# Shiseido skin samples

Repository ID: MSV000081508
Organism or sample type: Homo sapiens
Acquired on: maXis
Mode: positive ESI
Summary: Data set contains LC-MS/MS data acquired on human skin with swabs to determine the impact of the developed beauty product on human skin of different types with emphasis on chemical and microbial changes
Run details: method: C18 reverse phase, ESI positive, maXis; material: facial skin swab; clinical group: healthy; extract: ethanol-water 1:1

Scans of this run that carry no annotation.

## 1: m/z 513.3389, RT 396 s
513.3406 [10000]
507.9962 [1493]
321.9731 [1057]
495.3865 [1012]
500.9831 [911]
511.3308 [905]
444.2016 [835]
321.9262 [803]
295.1579 [771]
498.5114 [728]
203.0615 [715]
89.0722 [670]
485.1453 [658]
511.1854 [651]
404.2947 [645]
405.4027 [626]
467.2260 [626]
474.7840 [607]
251.0756 [601]
133.1096 [594]
433.1929 [588]
301.2688 [582]
441.0226 [569]
95.0112 [557]
463.4983 [550]
450.0882 [544]
511.4126 [544]
133.0895 [531]

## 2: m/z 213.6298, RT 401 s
193.1155 [10000]
167.0224 [9844]
202.1177 [5596]
131.0003 [4888]
121.0986 [4521]
185.0310 [4336]
149.0124 [4219]
211.1357 [3928]
169.1613 [3772]
134.9971 [2734]
135.1132 [2642]
184.1106 [2076]
102.0273 [1945]
205.9119 [1787]
119.0050 [1669]
98.9756 [1630]
180.1377 [1472]
95.0852 [1420]
97.1063 [1393]
205.9494 [1379]
177.0944 [1367]
200.9414 [1367]
153.1299 [1301]
125.0972 [1157]
170.1410 [1091]
112.9882 [1077]
137.1302 [1025]
209.0468 [1025]

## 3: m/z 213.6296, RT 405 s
193.1196 [10000]
149.0105 [6909]
167.0240 [6094]
202.1176 [5723]
95.0836 [5259]
211.1297 [4907]
130.9987 [3381]
164.9818 [2629]
115.0760 [2484]
122.1016 [2275]
135.1219 [1963]
147.0965 [1920]
184.9930 [1796]
93.0710 [1711]
123.1201 [1711]
109.1011 [1691]
152.9864 [1649]
153.0081 [1649]
121.0949 [1545]
196.9260 [1545]
111.0787 [1503]
121.1084 [1440]
169.1623 [1337]
111.0708 [1252]
133.0353 [1107]
197.9639 [898]
204.8732 [564]
192.1438 [271]

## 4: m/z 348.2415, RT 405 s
348.2411 [10000]
311.1905 [3416]
329.2001 [2213]
293.1791 [1813]
223.0468 [1010]
230.1351 [865]
237.2238 [764]
97.0994 [640]
112.0315 [627]
149.0141 [571]
330.2074 [538]
167.0222 [518]
294.1838 [505]
121.1010 [484]
311.2654 [478]
312.1884 [416]
329.2643 [350]
95.0846 [333]
219.2146 [304]
346.2212 [302]
131.0025 [267]
169.1575 [244]
277.1123 [236]
123.1171 [232]
261.1436 [230]
168.1792 [228]
308.9061 [226]
193.1154 [220]

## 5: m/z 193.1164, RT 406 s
193.1179 [10000]
149.0124 [6484]
131.0033 [5103]
184.1102 [3167]
167.0295 [2983]
103.0210 [2007]
87.0467 [1621]
135.1168 [1565]
97.1001 [1547]
176.9880 [1547]
98.9732 [1528]
121.1017 [1381]
123.1217 [1326]
152.9683 [1326]
169.1584 [1234]
174.9737 [1160]
174.9399 [994]
113.9783 [939]
150.8220 [737]

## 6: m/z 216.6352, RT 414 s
131.0023 [10000]
167.0227 [8230]
181.0545 [5957]
142.0817 [3421]
206.1269 [3421]
93.0701 [3009]
192.1196 [3009]
168.0242 [2832]
116.0031 [2802]
176.1164 [2802]
109.1012 [2713]
183.1168 [2566]
95.0868 [2477]
97.9888 [2389]
198.9630 [2360]
174.9677 [2240]
116.9916 [2183]
100.9915 [2035]
215.0898 [1416]
198.0177 [1356]
209.0876 [1268]

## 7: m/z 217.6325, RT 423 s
167.0195 [10000]
131.0008 [7922]
149.0083 [7437]
206.1267 [7317]
215.1272 [6521]
119.0790 [4598]
109.1039 [4080]
179.0405 [4080]
197.1175 [4041]
98.9739 [3921]
123.1148 [3559]
137.0144 [3000]
176.1550 [2960]
176.1118 [2800]
121.1006 [2279]
216.1293 [2239]
167.2112 [1640]
215.2591 [1440]
213.9685 [720]

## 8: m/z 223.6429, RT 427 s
149.0147 [10000]
167.0208 [8921]
156.0488 [4966]
137.1353 [3784]
203.1436 [3582]
212.1355 [3379]
194.1245 [3311]
185.1215 [3040]
150.0126 [2871]
202.0400 [2603]
97.1027 [2399]
121.1059 [2365]
130.9983 [2230]
190.0403 [1993]
119.0002 [1655]
202.9492 [676]
181.9586 [608]
209.9334 [608]
185.2293 [574]

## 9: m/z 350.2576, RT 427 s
350.2581 [10000]
331.2208 [8711]
231.1474 [4893]
223.0475 [3240]
112.0289 [3223]
329.1982 [2644]
131.0025 [1951]
295.8810 [1835]
314.2729 [1818]
332.2218 [1769]
299.1915 [1603]
236.8611 [1570]
316.2238 [1537]
340.1896 [1521]
329.1517 [1488]
137.1316 [1455]
342.8998 [1405]
151.0916 [1372]
314.3060 [1339]
109.1014 [1322]
313.2744 [1306]
313.2084 [1174]
313.0297 [1141]
255.2115 [1124]
311.1932 [1124]
314.3377 [1058]
328.1900 [892]
234.2083 [876]

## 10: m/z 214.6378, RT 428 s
212.1367 [10000]
167.0235 [3640]
149.0194 [3037]
95.1024 [2893]
131.0020 [1719]
204.1616 [745]
162.9844 [516]

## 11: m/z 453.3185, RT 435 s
453.3185 [10000]
273.1748 [455]
207.0633 [391]
229.0997 [346]
196.0852 [324]
239.1476 [304]
263.0901 [299]
154.0552 [280]
274.1702 [280]
165.1781 [242]
273.8640 [242]
408.9942 [233]
208.9709 [230]
439.0783 [200]
413.2314 [190]
334.0685 [178]
417.3531 [168]
285.1425 [161]
280.9329 [158]
151.1069 [153]
120.9714 [134]
432.2635 [106]
389.2721 [87]
449.8166 [84]
361.1978 [82]

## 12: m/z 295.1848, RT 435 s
295.1841 [10000]
176.0701 [7134]
283.2603 [3125]
263.0821 [1909]
145.0145 [759]
174.0743 [598]
233.0708 [588]
189.0410 [562]
149.0297 [533]
245.0818 [517]
239.2427 [507]
181.0396 [472]
293.2536 [457]
154.0587 [452]
283.2299 [432]
234.0807 [417]
93.0683 [407]
237.0645 [392]
281.0899 [372]
252.0807 [357]
269.2497 [357]
171.0319 [296]
277.8929 [286]
293.0846 [261]
212.9204 [236]
284.2566 [201]
276.9305 [181]
90.9763 [156]
